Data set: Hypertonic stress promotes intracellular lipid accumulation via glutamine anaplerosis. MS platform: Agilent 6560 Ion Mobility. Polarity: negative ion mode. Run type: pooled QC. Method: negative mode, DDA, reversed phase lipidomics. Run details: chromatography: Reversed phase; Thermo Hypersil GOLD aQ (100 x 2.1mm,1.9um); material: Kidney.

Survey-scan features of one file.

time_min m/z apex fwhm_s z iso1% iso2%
21.08 296.9996 5.0e3 12 - - -
21.08 433.0120 4.7e3 24 - - -
21.08 359.0000 4.6e3 18 - - -
21.08 497.0208 4.2e3 35 - - -
21.08 687.0372 4.2e3 113 - - -
21.08 679.0395 3.8e3 42 - - -
21.08 575.0275 3.8e3 24 - - -
21.08 645.0278 3.6e3 11 - - -
21.08 229.1441 3.3e3 76 - - -
21.09 405.0148 5.3e3 36 - - -
21.09 465.0197 4.7e3 31 - - -
21.09 313.0071 4.6e3 58 - - -
21.09 657.0355 4.2e3 86 - - -
21.09 357.0028 4.2e3 16 - - -
21.09 601.0311 3.9e3 18 - - -
21.09 176.9981 3.8e3 193 - - -
21.09 641.0348 3.8e3 79 - - -
21.09 867.0539 3.6e3 106 - - -
21.09 597.0312 3.6e3 14 - - -
21.09 837.0466 3.5e3 40 - - -
21.11 529.0266 4.6e3 21 - - -
21.11 885.0514 3.9e3 20 - - -
21.11 719.0405 3.8e3 23 - - -
21.11 305.0208 3.7e3 14 - - -
21.11 315.0054 3.6e3 20 - - -
21.11 335.0069 3.6e3 18 - - -
21.11 274.9995 3.6e3 6 - - -
21.11 877.0538 3.5e3 144 - - -
21.12 355.0144 6.0e3 46 - - -
21.12 469.0185 4.7e3 47 - - -
21.12 419.0122 4.3e3 16 - - -
21.12 595.0293 4.1e3 76 - - -
21.12 619.0320 3.9e3 22 - - -
21.12 511.0243 3.9e3 19 - - -
21.12 212.9973 3.6e3 42 - - -
21.12 467.0156 3.6e3 9 - - -
21.12 731.0407 3.6e3 64 - - -
21.12 969.0609 3.3e3 230 - - -
21.14 435.0107 4.3e3 17 - - -
21.14 705.0388 4.0e3 112 - - -
21.14 303.0010 3.8e3 8 - - -
21.14 231.0039 3.5e3 13 - - -
21.14 557.0198 3.5e3 5 - - -
21.14 425.0119 3.4e3 44 - - -
21.14 595.0215 3.3e3 8 - - -
21.15 333.0078 4.3e3 8 - - -
21.15 545.0279 4.0e3 10 - - -
21.15 603.0312 4.0e3 27 - - -
21.15 689.0380 3.9e3 130 - - -
21.15 749.0416 3.8e3 28 - - -
21.15 751.0422 3.7e3 104 - - -
21.15 853.0504 3.7e3 68 - - -
21.17 547.0243 5.1e3 57 - - -
21.17 429.0170 4.2e3 32 - - -
21.17 621.0311 3.9e3 36 - - -
21.17 411.0098 3.7e3 40 - - -
21.17 605.0334 3.6e3 23 - - -
21.17 282.9992 3.4e3 9 - - -
21.17 655.0256 3.4e3 6 - - -
21.18 301.0044 4.4e3 29 - - -
21.18 581.0244 4.0e3 31 - - -
21.18 287.0011 3.9e3 17 - - -
21.18 779.0451 3.8e3 110 - - -
21.18 645.0362 3.7e3 31 - - -
21.18 443.0130 3.6e3 46 - - -
21.18 719.0393 3.6e3 25 - - -
21.18 923.0577 3.4e3 42 - - -
21.18 721.0359 3.4e3 5 - - -
21.18 499.0242 3.3e3 9 - - -
21.20 373.0102 6.9e3 208 - - -
21.20 281.0006 5.6e3 40 - - -
21.20 367.0054 4.2e3 14 - - -
21.20 557.0270 4.1e3 36 - - -
21.20 326.9886 3.5e3 8 - - -
21.20 186.9993 3.4e3 78 - - -
21.21 363.0083 4.7e3 32 - - -
21.21 283.0035 3.7e3 9 - - -
21.21 299.0101 3.5e3 25 - - -
21.21 699.0385 3.5e3 35 - - -
21.21 803.0429 3.3e3 10 - - -
21.23 264.9912 4.4e3 31 - - -
21.23 715.0419 3.6e3 47 - - -
21.24 591.0292 4.2e3 134 - - -
21.24 793.0463 4.0e3 71 - - -
21.24 397.0116 3.8e3 14 - - -
21.24 585.0337 3.8e3 9 - - -
21.24 242.9881 3.8e3 22 - - -
21.24 295.0028 3.8e3 21 - - -
21.24 493.0223 3.7e3 53 - - -
21.24 266.9879 3.5e3 7 - - -
21.24 991.0632 3.5e3 89 - - -
21.24 553.0235 3.5e3 33 - - -
21.26 569.0260 4.8e3 114 - - -
21.26 353.0053 4.3e3 32 - - -
21.26 395.0089 4.2e3 21 - - -
21.26 325.0014 4.2e3 79 - - -
21.26 627.0314 3.8e3 35 - - -
21.26 637.0376 3.8e3 11 - - -
21.26 317.0030 3.5e3 17 - - -
21.26 831.0504 3.5e3 79 - - -
21.28 369.0069 4.9e3 28 - - -
21.28 495.0197 4.4e3 59 - - -
21.28 431.0138 4.2e3 62 - - -
21.28 246.9998 4.1e3 32 - - -
21.28 477.0217 4.1e3 37 - - -
21.28 389.0126 3.9e3 7 - - -
21.28 525.0251 3.8e3 70 - - -
21.28 361.0073 3.8e3 25 - - -
21.28 511.0243 3.6e3 23 - - -
21.29 359.0049 4.0e3 21 - - -
21.29 611.0326 3.8e3 14 - - -
21.29 541.0245 3.8e3 28 - - -
21.29 409.0034 3.8e3 9 - - -
21.29 855.0499 3.7e3 44 - - -
21.29 304.9980 3.7e3 6 - - -
21.29 813.0479 3.6e3 75 - - -
21.29 931.0576 3.4e3 176 - - -
21.29 429.0059 3.3e3 11 - - -
21.31 994.9369 4.4e3 273 - - -
21.31 467.0157 4.1e3 15 - - -
21.31 533.0247 3.9e3 75 - - -
21.31 545.0242 3.9e3 65 - - -
21.31 505.0224 3.7e3 8 - - -
21.31 513.0141 3.7e3 8 - - -
21.31 625.0312 3.6e3 31 - - -
21.31 571.0229 3.5e3 13 - - -
21.33 427.0125 4.1e3 22 - - -
21.33 671.0361 4.1e3 56 - - -
21.33 577.0281 4.1e3 37 - - -
21.33 765.0431 4.0e3 101 - - -
21.33 250.9940 4.0e3 18 - - -
21.33 491.0174 3.8e3 14 - - -
21.33 823.0482 3.7e3 121 - - -
21.33 635.0302 3.4e3 29 - - -
21.34 269.0004 5.4e3 35 - - -
21.34 499.0185 4.7e3 23 - - -
21.34 254.9885 4.5e3 20 - - -
21.34 433.0160 4.2e3 7 - - -
21.34 298.9950 4.0e3 11 - - -
21.34 273.0162 3.9e3 4 - - -
21.34 647.0263 3.6e3 9 - - -
21.34 663.0340 3.4e3 97 - - -
21.34 589.0328 3.4e3 20 - - -
21.36 236.9967 4.3e3 25 - - -
21.36 503.0206 3.8e3 114 - - -
21.36 717.0406 3.4e3 40 - - -
21.37 308.9999 6.8e3 199 - - -
21.37 387.0157 5.1e3 25 - - -
21.37 519.0235 4.8e3 188 - - -
21.37 639.0338 4.2e3 36 - - -
21.37 797.0473 3.9e3 129 - - -
21.37 655.0350 3.6e3 21 - - -
21.37 521.0197 3.4e3 11 - - -
21.37 443.0170 3.3e3 30 - - -
21.39 449.0189 4.1e3 27 - - -
21.39 453.0149 4.0e3 27 - - -
21.39 262.9991 3.9e3 9 - - -
21.39 573.0273 3.7e3 39 - - -
21.39 763.0335 3.7e3 7 - - -
21.39 921.0629 3.6e3 9 - - -
21.39 707.0437 3.4e3 9 - - -
21.40 286.9969 4.2e3 20 - - -
21.40 741.0424 4.0e3 357 - - -
21.40 457.0124 3.8e3 33 - - -
21.40 473.0203 3.6e3 13 - - -
21.40 761.0417 3.5e3 38 - - -
21.40 757.0425 3.4e3 44 - - -
21.40 617.0260 3.4e3 5 - - -
21.42 276.9920 5.4e3 9 - - -
21.42 563.0248 4.2e3 33 - - -
21.42 585.0229 3.9e3 10 - - -
21.42 257.0023 3.8e3 62 - - -
21.42 633.0312 3.6e3 30 - - -
21.42 463.0210 3.4e3 12 - - -
21.43 226.9960 5.3e3 118 - - -
21.43 274.9984 4.5e3 31 - - -
21.43 497.0255 4.3e3 8 - - -
21.43 513.0223 4.2e3 26 - - -
21.43 321.0088 4.0e3 42 - - -
21.43 465.0130 3.9e3 9 - - -
21.43 683.0362 3.8e3 70 - - -
21.43 535.0249 3.7e3 6 - - -
21.43 377.0080 3.7e3 17 - - -
21.43 565.0294 3.6e3 11 - - -
21.43 735.0399 3.3e3 21 - - -
21.45 289.0075 4.8e3 24 - - -
21.45 236.9970 4.5e3 57 - - -
21.45 555.0246 3.9e3 42 - - -
21.45 407.0103 3.7e3 19 - - -
21.45 361.0062 3.7e3 12 - - -
21.45 471.0171 3.7e3 36 - - -
21.45 951.0604 3.4e3 54 - - -
21.46 487.0191 5.4e3 152 - - -
21.46 445.0154 5.4e3 32 - - -
21.46 479.0206 4.2e3 42 - - -
21.46 643.0354 3.8e3 18 - - -
21.46 349.0079 3.8e3 20 - - -
21.46 609.0330 3.7e3 42 - - -
21.46 727.0399 3.6e3 150 - - -
21.48 775.0449 3.7e3 100 - - -
21.49 441.0163 3.6e3 4 - - -
21.51 489.0155 3.7e3 32 - - -
21.51 849.0497 3.3e3 24 - - -
21.52 363.0027 3.8e3 8 - - -
21.52 435.0148 3.8e3 19 - - -
21.52 379.0083 3.7e3 23 - - -
21.52 491.0215 3.6e3 12 - - -
21.52 617.0329 3.5e3 6 - - -
21.52 489.0223 3.4e3 5 - - -
21.54 393.0070 3.5e3 11 - - -
21.55 335.0079 4.2e3 26 - - -
21.55 303.0038 4.0e3 9 - - -
21.55 451.0185 3.8e3 23 - - -
21.55 327.0015 3.5e3 15 - - -
21.55 1007.0662 3.4e3 67 - - -
21.55 735.0460 3.3e3 11 - - -
21.57 697.0400 4.7e3 26 - - -
21.57 473.0127 4.7e3 22 - - -
21.57 757.0451 4.0e3 41 - - -
21.57 461.0149 3.8e3 8 - - -
21.57 565.0327 3.5e3 11 - - -
21.59 675.0368 4.4e3 35 - - -
21.59 583.0290 4.4e3 81 - - -
21.59 459.0164 4.0e3 41 - - -
21.59 621.0287 3.6e3 12 - - -
21.59 657.0416 3.6e3 22 - - -
21.61 423.0126 4.3e3 20 - - -
21.61 537.0205 4.1e3 54 - - -
21.61 677.0354 4.1e3 129 - - -
21.61 725.0432 3.9e3 13 - - -
21.61 387.0167 3.6e3 7 - - -
21.61 673.0414 3.5e3 23 - - -
21.61 475.0216 3.5e3 9 - - -
21.62 423.0090 4.8e3 31 - - -
21.62 241.0091 4.6e3 60 - - -
21.62 611.0301 4.1e3 58 - - -
21.62 429.0150 4.0e3 25 - - -
21.62 419.0148 3.9e3 10 - - -
21.62 651.0265 3.7e3 16 - - -
21.62 739.0441 3.6e3 10 - - -
21.62 637.0338 3.6e3 23 - - -
21.63 405.0147 6.7e3 78 - - -
21.63 276.9935 4.7e3 9 - - -
21.63 395.0109 4.0e3 17 - - -
21.63 375.0060 3.9e3 39 - - -
21.63 162.9826 3.6e3 33 - - -
21.63 353.0083 3.5e3 15 - - -
21.63 599.0285 3.4e3 28 - - -
21.63 511.0194 3.3e3 9 - - -
21.63 283.0045 3.3e3 18 - - -
21.65 369.0016 5.6e3 13 - - -
21.65 549.0231 4.5e3 109 - - -
21.65 413.0115 4.0e3 13 - - -
21.65 645.0342 3.9e3 19 - - -
21.65 595.0227 3.9e3 13 - - -
21.65 767.0510 3.9e3 17 - - -
21.65 649.0280 3.7e3 20 - - -
21.65 753.0434 3.5e3 64 - - -
21.65 743.0370 3.4e3 23 - - -
21.67 665.0401 4.0e3 9 - - -
21.67 627.0270 3.7e3 9 - - -
21.67 439.0137 3.6e3 84 - - -
21.67 425.0163 3.5e3 6 - - -
21.67 769.0441 3.5e3 91 - - -
21.67 685.0340 3.4e3 24 - - -
21.68 437.0180 4.8e3 82 - - -
21.68 415.0144 4.1e3 60 - - -
21.68 477.0188 4.1e3 44 - - -
21.68 607.0321 4.1e3 90 - - -
21.68 276.9978 3.9e3 5 - - -
21.68 643.0352 3.8e3 19 - - -
21.68 273.0093 3.8e3 11 - - -
21.68 407.0108 3.7e3 9 - - -
21.68 445.0191 3.6e3 14 - - -
21.68 262.9945 3.6e3 10 - - -
21.68 799.0470 3.5e3 34 - - -
21.68 326.9956 3.4e3 6 - - -
21.70 365.0132 4.4e3 68 - - -
21.70 449.0151 4.1e3 44 - - -
21.70 403.0119 4.0e3 31 - - -
21.70 453.0138 3.9e3 22 - - -
21.70 653.0347 3.6e3 29 - - -
21.70 489.0229 3.5e3 14 - - -
21.70 853.0556 3.3e3 18 - - -
21.71 433.0177 4.3e3 8 - - -
21.71 693.0390 4.1e3 39 - - -
21.71 633.0350 3.9e3 11 - - -
21.71 329.0068 3.5e3 7 - - -
21.71 785.0488 3.4e3 66 - - -
21.71 921.0576 3.3e3 76 - - -
21.73 433.0124 5.3e3 50 - - -
21.73 455.0198 4.1e3 7 - - -
21.73 467.0165 4.0e3 40 - - -
21.73 491.0184 3.9e3 71 - - -
21.73 499.0162 3.6e3 6 - - -
21.73 385.0155 3.5e3 7 - - -
21.73 267.0022 3.4e3 16 - - -
21.74 351.0066 6.2e3 220 - - -
21.74 389.0066 4.5e3 20 - - -
21.74 587.0251 4.3e3 57 - - -
21.74 563.0282 4.1e3 53 - - -
21.74 285.0000 4.0e3 67 - - -
21.74 501.0203 3.9e3 46 - - -
21.74 593.0288 3.6e3 14 - - -
21.74 397.0099 3.5e3 6 - - -
21.76 401.0074 4.9e3 55 - - -
21.76 447.0193 4.4e3 115 - - -
21.76 421.0123 4.4e3 159 - - -
21.76 661.0357 4.1e3 108 - - -
21.76 349.0070 3.7e3 15 - - -
21.76 315.0078 3.7e3 36 - - -
21.76 292.9965 3.4e3 13 - - -
21.76 427.0189 3.4e3 14 - - -
21.78 497.0198 4.3e3 46 - - -
21.78 827.0489 3.8e3 78 - - -
21.78 681.0272 3.6e3 10 - - -
21.78 837.0493 3.3e3 59 - - -
21.79 629.0326 4.1e3 71 - - -
21.79 543.0256 3.8e3 21 - - -
21.79 273.0147 3.7e3 8 - - -
21.79 897.0548 3.6e3 175 - - -
21.79 621.0382 3.5e3 14 - - -
21.79 459.0230 3.3e3 12 - - -
21.81 363.0082 5.0e3 41 - - -
21.81 547.0218 4.7e3 21 - - -
21.81 469.0244 4.3e3 22 - - -
21.81 280.9983 4.2e3 37 - - -
21.81 359.0070 4.0e3 8 - - -
21.81 581.0275 3.9e3 37 - - -
21.81 655.0346 3.6e3 16 - - -
21.81 885.0546 3.5e3 95 - - -
21.81 260.9996 3.3e3 17 - - -
21.82 276.9958 4.5e3 20 - - -
21.82 429.0171 4.0e3 20 - - -
21.82 709.0381 3.8e3 103 - - -
21.82 635.0323 3.8e3 76 - - -
21.82 599.0225 3.6e3 26 - - -
21.82 596.5255 3.4e3 7 - - -
21.82 929.0589 3.3e3 92 - - -
21.84 529.0235 5.2e3 40 - - -
21.84 274.9954 4.2e3 8 - - -
21.84 779.0463 3.8e3 64 - - -
21.84 531.0163 3.5e3 11 - - -
21.84 461.0183 3.5e3 23 - - -
21.84 685.0400 3.4e3 8 - - -
21.85 331.0025 4.4e3 19 - - -
21.85 387.0120 3.7e3 16 - - -
21.85 345.0082 3.6e3 37 - - -
21.85 617.0303 3.4e3 22 - - -
21.87 309.0000 7.2e3 76 - - -
21.87 269.0013 4.2e3 31 - - -
21.87 457.0166 4.1e3 7 - - -
21.87 334.9945 4.1e3 11 - - -
21.87 831.0495 3.9e3 40 - - -
21.87 375.0012 3.4e3 7 - - -
21.87 335.0132 3.4e3 10 - - -
21.88 417.0137 4.5e3 107 - - -
21.88 298.9995 4.4e3 40 - - -
21.88 511.0170 4.1e3 17 - - -
21.88 296.9992 4.1e3 27 - - -
21.88 509.0226 4.0e3 73 - - -
21.88 625.0319 3.8e3 21 - - -
21.88 283.0012 3.6e3 12 - - -
21.88 943.0621 3.4e3 17 - - -
21.88 713.0372 3.4e3 55 - - -
21.90 242.9905 5.0e3 14 - - -
21.90 737.0414 3.8e3 164 - - -
21.90 633.0271 3.7e3 15 - - -
21.90 389.0105 3.5e3 22 - - -
21.90 327.0021 3.5e3 13 - - -
21.92 355.0143 5.1e3 47 - - -
21.92 465.0141 4.6e3 20 - - -
21.92 479.0267 3.4e3 14 - - -
21.92 621.0300 3.4e3 57 - - -
21.93 455.0154 6.1e3 78 - - -
21.93 319.0023 5.5e3 48 - - -
21.93 465.0192 5.1e3 54 - - -
21.93 435.0130 4.8e3 77 - - -
21.93 483.0143 4.7e3 21 - - -
21.93 371.0094 4.5e3 105 - - -
21.93 246.9995 4.2e3 47 - - -
21.93 743.0471 3.9e3 12 - - -
21.93 305.0051 3.8e3 10 - - -
21.93 493.0241 3.8e3 10 - - -
21.93 811.0491 3.7e3 189 - - -
21.93 793.0463 3.6e3 30 - - -
21.93 883.0540 3.4e3 49 - - -
21.95 377.0073 3.9e3 25 - - -
21.95 797.0463 3.9e3 75 - - -
21.95 459.0158 3.7e3 57 - - -
21.95 535.0240 3.5e3 17 - - -
21.95 857.0490 3.4e3 42 - - -
21.95 475.0177 3.3e3 15 - - -
21.96 579.0268 4.9e3 93 - - -
21.96 381.0079 4.7e3 44 - - -
21.96 283.0055 4.0e3 12 - - -
21.96 264.9916 3.8e3 70 - - -
21.96 719.0448 3.8e3 11 - - -
21.96 599.0311 3.7e3 25 - - -
21.96 825.0469 3.5e3 87 - - -
